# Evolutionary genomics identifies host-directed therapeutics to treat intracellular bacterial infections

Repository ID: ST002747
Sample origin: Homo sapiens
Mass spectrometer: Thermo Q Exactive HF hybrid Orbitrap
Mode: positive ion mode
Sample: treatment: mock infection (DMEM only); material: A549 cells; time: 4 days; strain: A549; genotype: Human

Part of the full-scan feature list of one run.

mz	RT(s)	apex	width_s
547.131	576	2.5e5	2
249.072	577	2.3e6	3
317.218	577	5.7e5	3
285.690	577	5.0e5	3
385.717	577	3.2e5	3
366.096	577	1.1e6	2
133.097	577	8.0e5	3
140.141	577	7.4e5	3
292.114	577	5.4e5	2
262.103	577	5.4e5	3
123.114	577	5.0e5	3
516.454	577	4.2e5	4
467.254	577	3.7e5	4
401.214	577	2.6e5	4
251.634	577	2.3e5	3
664.339	577	1.4e6	2
285.119	577	1.4e6	3
116.071	577	1.1e6	21
504.267	577	8.4e5	3
552.338	577	7.3e5	3
77.039	577	5.0e5	7
64.016	577	4.9e5	6
208.616	577	4.6e5	3
443.229	577	4.6e5	3
696.753	577	3.4e5	3
645.817	577	3.1e5	4
715.791	577	3.0e5	4
373.208	577	2.5e5	3
756.374	578	2.7e6	3
260.053	578	2.0e6	3
666.132	578	1.8e6	3
437.133	578	1.6e6	3
642.355	578	3.8e5	4
502.955	578	3.0e5	3
841.414	578	2.4e5	3
414.539	578	4.4e5	3
200.619	578	3.8e5	3
221.077	579	2.7e5	5
271.182	579	2.5e5	3
781.095	579	8.8e5	3
359.014	579	8.6e5	3
85.028	579	6.7e5	4
423.090	579	5.5e5	2
196.961	579	4.3e5	3
69.515	579	3.0e5	3
669.346	579	2.7e5	2
225.016	580	2.0e6	3
220.081	580	1.5e6	7
428.573	580	1.2e6	5
97.028	580	1.2e6	3
140.011	580	8.7e5	3
145.049	580	6.5e5	4
216.124	580	6.0e5	3
257.124	580	4.7e5	3
839.412	580	4.3e5	3
184.777	580	4.2e5	2
387.198	580	4.1e5	3
127.039	580	3.6e5	4
163.060	580	3.1e5	3
65.258	580	2.7e5	3
65.259	580	2.3e5	4
538.588	580	2.1e6	3
279.702	580	6.7e5	3
543.049	580	5.1e5	3
204.134	580	4.3e5	3
666.946	580	4.3e5	2
183.373	580	3.5e5	2
453.749	580	3.2e5	2
666.229	580	3.2e5	2
779.899	580	2.6e5	2
464.192	580	6.0e5	2
666.373	580	5.9e5	3
666.659	580	5.5e5	3
666.516	580	5.5e5	3
777.434	580	5.4e5	3
222.656	580	5.2e5	3
666.802	580	5.2e5	3
715.593	580	4.3e5	2
404.192	580	3.4e5	3
414.160	580	3.3e5	2
404.444	580	3.1e5	3
431.240	580	2.9e5	3
777.267	580	2.6e5	4
283.019	581	1.8e6	6
768.122	581	9.6e5	3
472.073	581	6.8e5	5
320.109	581	5.3e5	2
216.207	581	3.7e5	7
845.932	581	3.3e5	1
749.282	581	2.8e5	3
715.343	581	2.4e5	3
484.755	581	9.5e5	3
630.328	581	7.2e5	3
277.152	581	3.7e5	3
846.100	581	3.1e5	2
350.015	581	2.8e5	2
232.600	581	2.4e5	2
243.109	582	1.2e6	3
524.940	582	3.9e5	2
219.134	582	3.8e5	3
